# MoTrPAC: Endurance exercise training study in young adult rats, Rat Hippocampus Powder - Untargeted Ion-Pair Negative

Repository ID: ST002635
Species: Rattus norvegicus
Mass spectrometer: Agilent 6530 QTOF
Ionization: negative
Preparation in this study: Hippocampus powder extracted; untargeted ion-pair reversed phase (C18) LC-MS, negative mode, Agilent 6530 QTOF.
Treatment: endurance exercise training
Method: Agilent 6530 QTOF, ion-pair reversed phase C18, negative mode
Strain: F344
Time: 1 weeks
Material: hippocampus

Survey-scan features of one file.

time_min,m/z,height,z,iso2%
13.49,705.042,2.3e3,-,-
13.49,316.922,2.3e3,-,-
13.49,799.048,2.3e3,-,-
13.49,805.044,2.3e3,1,-
13.49,697.037,2.2e3,1,-
13.49,601.031,1.9e3,-,-
13.49,845.048,1.8e3,-,-
13.49,740.042,1.7e3,-,-
13.49,875.055,1.6e3,-,-
13.49,605.031,1.5e3,-,-
13.49,840.049,1.5e3,-,-
13.49,703.034,1.4e3,-,-
13.49,583.029,1.4e3,-,-
13.49,652.029,1.4e3,-,-
13.49,603.022,1.3e3,-,-
13.49,513.993,1.0e3,-,-
13.50,719.037,2.5e3,-,-
13.50,737.043,2.3e3,-,-
13.50,711.037,2.3e3,1,-
13.50,647.030,2.0e3,-,-
13.50,681.035,1.9e3,-,-
13.50,871.051,1.7e3,-,-
13.50,776.038,1.6e3,-,-
13.50,905.057,1.5e3,-,-
13.50,750.044,1.4e3,-,-
13.50,923.044,1.3e3,-,-
13.50,913.060,1.3e3,-,-
13.50,888.056,1.3e3,-,-
13.50,688.047,1.2e3,-,-
13.52,683.036,2.5e3,-,-
13.52,755.043,2.5e3,-,-
13.52,665.034,2.5e3,-,-
13.52,771.047,2.3e3,-,-
13.52,811.052,2.3e3,-,-
13.52,837.052,2.2e3,-,-
13.52,721.040,2.2e3,1,-
13.52,769.046,2.2e3,-,-
13.52,667.034,2.0e3,-,-
13.52,691.041,1.9e3,-,-
13.52,615.025,1.8e3,1,72
13.52,921.069,1.7e3,-,-
13.52,611.022,1.7e3,-,-
13.52,708.042,1.5e3,-,-
13.52,899.054,1.4e3,-,-
13.52,935.063,1.3e3,-,-
13.52,718.026,1.3e3,-,-
13.52,982.023,1.2e3,-,-
13.52,567.019,1.1e3,-,-
13.52,933.055,1.1e3,-,-
13.52,573.016,1.0e3,-,-
13.54,835.048,2.4e3,-,-
13.54,486.876,2.4e3,-,-
13.54,825.051,2.2e3,-,-
13.54,797.049,2.2e3,-,-
13.54,867.061,2.0e3,-,-
13.54,671.035,1.7e3,-,-
13.54,744.039,1.7e3,-,-
13.54,758.047,1.5e3,-,-
13.54,706.036,1.3e3,-,-
13.54,543.026,1.2e3,-,-
13.54,664.033,1.1e3,-,-
13.55,763.036,2.4e3,1,109
13.55,739.040,2.4e3,-,-
13.55,731.037,2.4e3,1,-
13.55,669.028,2.2e3,1,-
13.55,831.058,2.1e3,-,-
13.55,717.040,1.9e3,-,-
13.55,724.046,1.5e3,-,-
13.55,897.069,1.5e3,-,-
13.55,629.035,1.5e3,-,-
13.55,682.028,1.4e3,-,-
13.55,860.059,1.2e3,-,-
13.55,484.276,1.1e3,-,-
13.55,949.069,1.1e3,-,-
13.57,447.134,3.4e3,-,-
13.57,823.047,2.4e3,-,-
13.57,815.043,2.4e3,-,-
13.57,707.038,2.3e3,-,-
13.57,761.043,2.1e3,1,-
13.57,847.049,2.1e3,1,95
13.57,703.042,1.9e3,-,-
13.57,685.028,1.8e3,-,-
13.57,863.062,1.8e3,-,-
13.57,694.036,1.8e3,-,-
13.57,879.060,1.8e3,-,-
13.57,905.067,1.8e3,1,-
13.57,551.029,1.7e3,-,-
13.57,895.063,1.6e3,-,-
13.57,635.028,1.5e3,-,-
13.57,748.058,1.5e3,-,-
13.57,666.031,1.3e3,-,-
13.57,571.021,1.2e3,-,-
13.57,510.129,1.2e3,-,-
13.57,908.068,1.0e3,-,-
13.57,894.069,1.0e3,-,-
13.57,632.021,1.0e3,-,-
13.57,928.063,9.8e2,-,-
13.59,817.051,2.3e3,-,-
13.59,821.060,2.1e3,-,-
13.59,855.054,1.8e3,-,-
